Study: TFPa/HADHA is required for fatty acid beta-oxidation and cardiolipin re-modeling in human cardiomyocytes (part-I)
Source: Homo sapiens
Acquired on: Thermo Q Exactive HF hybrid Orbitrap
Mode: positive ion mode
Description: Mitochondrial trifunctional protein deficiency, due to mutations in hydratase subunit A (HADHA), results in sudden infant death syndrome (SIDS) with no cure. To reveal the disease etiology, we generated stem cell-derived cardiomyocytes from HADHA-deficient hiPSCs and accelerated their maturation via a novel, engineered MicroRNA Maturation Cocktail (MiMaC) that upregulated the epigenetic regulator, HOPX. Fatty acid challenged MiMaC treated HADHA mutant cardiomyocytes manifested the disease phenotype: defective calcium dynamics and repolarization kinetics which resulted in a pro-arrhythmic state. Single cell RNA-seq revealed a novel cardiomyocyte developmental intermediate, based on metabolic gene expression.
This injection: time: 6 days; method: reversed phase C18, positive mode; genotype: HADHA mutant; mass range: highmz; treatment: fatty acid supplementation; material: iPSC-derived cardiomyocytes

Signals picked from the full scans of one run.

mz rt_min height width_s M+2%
1525.1463 6.47 5.9e4 3 -
1474.0584 6.47 5.5e4 3 39
1452.0778 6.47 5.1e4 3 45
1543.0864 6.47 4.4e4 3 45
1520.1020 6.47 3.6e4 4 -
1503.1608 6.48 4.4e4 3 -
1569.1054 6.48 6.3e4 3 -
1547.1245 6.48 5.6e4 4 -
1521.1017 6.48 3.7e4 4 -
1456.1119 6.48 1.8e5 3 53
1500.0732 6.48 1.6e5 3 43
1478.0912 6.48 1.3e5 3 68
1374.8717 6.48 1.0e5 3 -
1409.1180 6.48 5.9e4 3 -
1528.0886 6.49 8.6e4 2 -
1584.0453 6.49 4.1e4 2 103
1347.8521 6.50 3.7e5 2 33
1526.0875 6.50 2.1e5 3 -
1434.1296 6.50 2.1e5 3 46
1373.8683 6.50 1.3e5 3 -
1921.9503 6.50 3.6e4 1 -
1482.1250 6.50 4.1e5 4 56
1504.1043 6.50 2.8e5 3 56
1512.1763 6.50 9.8e4 4 -
1546.1536 6.50 8.2e4 1 -
1509.1477 6.50 8.0e4 4 -
1594.1168 6.50 6.3e4 3 -
1645.1751 6.50 5.8e4 1 -
1480.2046 6.50 4.3e4 2 -
1939.9936 6.50 4.2e4 1 -
1620.1480 6.50 3.8e4 1 -
1532.6597 6.50 3.7e4 1 -
1543.6560 6.50 3.7e4 1 -
1655.1249 6.50 3.6e4 1 -
1934.9613 6.50 3.6e4 1 -
1521.6682 6.50 3.6e4 1 -
1210.8602 6.50 3.5e4 1 -
1908.9444 6.50 3.4e4 1 -
1663.3511 6.51 1.6e5 3 -
1524.1460 6.51 7.6e4 5 -
1524.6881 6.51 7.4e4 2 -
1575.2278 6.51 5.2e4 2 -
1503.1583 6.51 4.7e4 3 -
1556.6675 6.51 4.2e4 2 -
1923.9767 6.51 3.8e4 1 -
1933.9596 6.51 3.5e4 1 -
1576.2336 6.52 1.6e5 3 -
1807.3966 6.52 1.4e5 5 82
1211.4419 6.52 1.3e5 3 -
1987.0237 6.52 8.3e4 4 -
1240.4219 6.52 7.5e4 3 -
1569.6894 6.52 7.4e4 3 71
1931.5178 6.52 7.1e4 3 -
1584.7126 6.52 6.4e4 2 -
1557.6816 6.52 6.2e4 4 -
1963.5085 6.52 6.0e4 4 -
1208.4318 6.52 5.4e4 6 -
1582.6891 6.52 4.2e4 3 -
1912.4444 6.52 3.7e4 2 -
1565.7362 6.53 2.8e5 4 16
1611.7362 6.53 2.1e5 5 -
1587.7360 6.53 2.1e5 5 -
1572.1249 6.53 1.2e5 5 40
1622.7324 6.53 1.1e5 4 -
1379.8771 6.53 1.0e5 6 38
1554.7426 6.53 1.0e5 4 -
1563.7234 6.53 9.9e4 5 -
1941.5219 6.53 8.4e4 4 -
1325.8685 6.53 7.2e4 4 -
1931.0099 6.53 7.2e4 2 -
1284.9964 6.53 6.0e4 6 -
1951.5094 6.53 4.4e4 3 -
1560.7073 6.53 3.8e4 3 -
1216.4110 6.53 3.5e4 3 -
1550.1469 6.54 4.0e5 5 47
1591.2516 6.54 3.9e5 6 -
1595.7994 6.54 3.4e5 4 30
1600.7472 6.54 3.1e5 4 -
1608.7972 6.54 3.0e5 4 -
1638.8553 6.54 2.9e5 3 -
1271.9889 6.54 2.6e5 6 -
1610.2334 6.54 2.5e5 5 -
1983.0750 6.54 2.5e5 4 73
1486.1575 6.54 2.2e5 4 41
1994.0739 6.54 2.2e5 4 -
1972.0826 6.54 2.1e5 4 -
1563.2135 6.54 2.0e5 6 -
1232.0177 6.54 2.0e5 4 -
1654.3244 6.54 1.9e5 4 -
1573.2564 6.54 1.8e5 4 -
1270.9835 6.54 1.5e5 6 -
1555.1769 6.54 1.4e5 5 -
1980.5677 6.54 1.4e5 3 -
1598.7285 6.54 1.3e5 5 -
1678.3229 6.54 1.3e5 4 -
1970.0620 6.54 1.2e5 4 -
1618.1719 6.54 1.1e5 3 -
1645.7570 6.54 1.1e5 5 -
1959.0733 6.54 1.1e5 4 -
1510.1529 6.54 1.1e5 5 -
1232.5188 6.54 1.1e5 4 -
1358.8924 6.54 1.1e5 4 -
1782.3813 6.54 1.0e5 6 -
1646.2642 6.54 9.9e4 4 -
1954.5359 6.54 9.7e4 2 -
1552.7309 6.54 9.6e4 5 -
1978.0298 6.54 9.5e4 4 -
1949.0778 6.54 9.1e4 3 -
1572.2728 6.54 8.7e4 4 -
1975.0194 6.54 8.2e4 3 -
1573.7253 6.54 8.1e4 5 -
1276.9507 6.54 8.0e4 5 -
1437.1445 6.54 7.9e4 4 -
1238.9922 6.54 7.2e4 3 -
1502.1609 6.54 7.1e4 3 -
1498.1600 6.54 7.1e4 3 -
1200.4478 6.54 7.1e4 3 -
1538.1915 6.54 6.9e4 6 -
1968.0485 6.54 6.8e4 6 -
1955.0218 6.54 6.5e4 4 -
1231.9439 6.54 6.4e4 3 -
1268.4773 6.54 6.3e4 4 -
1677.3102 6.54 6.0e4 3 -
1657.7767 6.54 5.6e4 4 -
1944.5048 6.54 5.4e4 4 -
1550.7098 6.54 5.0e4 3 -
1251.4317 6.54 4.7e4 6 -
1630.8098 6.55 3.0e5 4 -
1631.3012 6.55 1.6e5 2 -
1974.0833 6.55 1.1e5 3 -
1969.5733 6.55 1.0e5 2 -
1992.5738 6.55 9.1e4 4 -
1609.7201 6.55 7.1e4 6 -
1619.2887 6.56 4.0e5 5 36
1596.1947 6.56 3.8e5 4 -
1581.2748 6.56 3.7e5 3 90
1617.7965 6.56 3.6e5 4 -
1593.7838 6.56 3.0e5 5 -
1604.7826 6.56 2.1e5 5 -
1217.9995 6.56 2.0e5 4 -
1633.7584 6.56 1.9e5 4 -
1586.7403 6.56 1.8e5 5 -
1643.3002 6.56 1.6e5 5 -
1616.8059 6.56 1.6e5 3 -
1621.7348 6.56 1.5e5 5 -
1999.1116 6.56 1.4e5 2 -
1632.3299 6.56 1.4e5 3 -
1601.7532 6.56 1.4e5 5 -
1997.0862 6.56 1.3e5 3 -
1981.5665 6.56 1.3e5 4 -
1981.0566 6.56 1.3e5 5 -
1357.8939 6.56 1.2e5 4 -
1971.0724 6.56 1.1e5 3 -
1677.8298 6.56 1.0e5 4 -
1597.7181 6.56 1.0e5 5 -
1493.2325 6.56 9.8e4 3 -
1619.1739 6.56 9.7e4 5 -
1654.8190 6.56 8.9e4 3 -
1225.9823 6.56 8.7e4 3 -
1564.7224 6.56 8.4e4 5 -
1537.1846 6.56 8.2e4 6 -
1268.9786 6.56 8.1e4 5 -
1239.4992 6.56 7.7e4 4 -
1579.1887 6.56 6.9e4 2 -
1974.5725 6.56 6.8e4 2 -
1267.9672 6.56 6.4e4 4 -
1263.9902 6.56 6.0e4 3 -
1585.7236 6.56 6.0e4 6 -
1250.9314 6.56 5.2e4 3 -
1264.9538 6.56 3.9e4 4 -
1284.4863 6.56 3.8e4 3 -
1639.2861 6.57 4.0e5 3 -
1592.2605 6.57 3.7e5 6 -
1622.8389 6.57 3.4e5 3 -
1655.2365 6.57 3.3e5 6 66
1639.7837 6.57 3.2e5 4 -
1609.2435 6.57 3.0e5 3 -
1627.7841 6.57 2.9e5 4 -
1606.2820 6.57 2.9e5 4 -
1271.4877 6.57 2.2e5 5 -
1651.8008 6.57 2.0e5 4 -
1614.7883 6.57 1.9e5 3 -
1611.8445 6.57 1.7e5 3 -
1581.7826 6.57 1.7e5 3 -
1561.1990 6.57 1.6e5 7 -
1609.8181 6.57 1.2e5 3 -
1591.7728 6.57 1.1e5 3 -
1603.7918 6.57 1.1e5 2 -
1644.2567 6.57 1.1e5 5 -
1632.2293 6.57 1.0e5 5 -
1627.6101 6.57 9.9e4 4 -
1580.7755 6.57 9.9e4 4 -
1681.7817 6.57 9.9e4 3 -
1706.3042 6.57 9.7e4 6 106
1989.1021 6.57 9.6e4 3 -
1632.7930 6.57 8.9e4 4 -
1273.4918 6.57 8.7e4 5 -
1263.4869 6.57 8.5e4 3 -
1647.2683 6.57 8.4e4 5 -
1781.3785 6.57 8.3e4 6 -
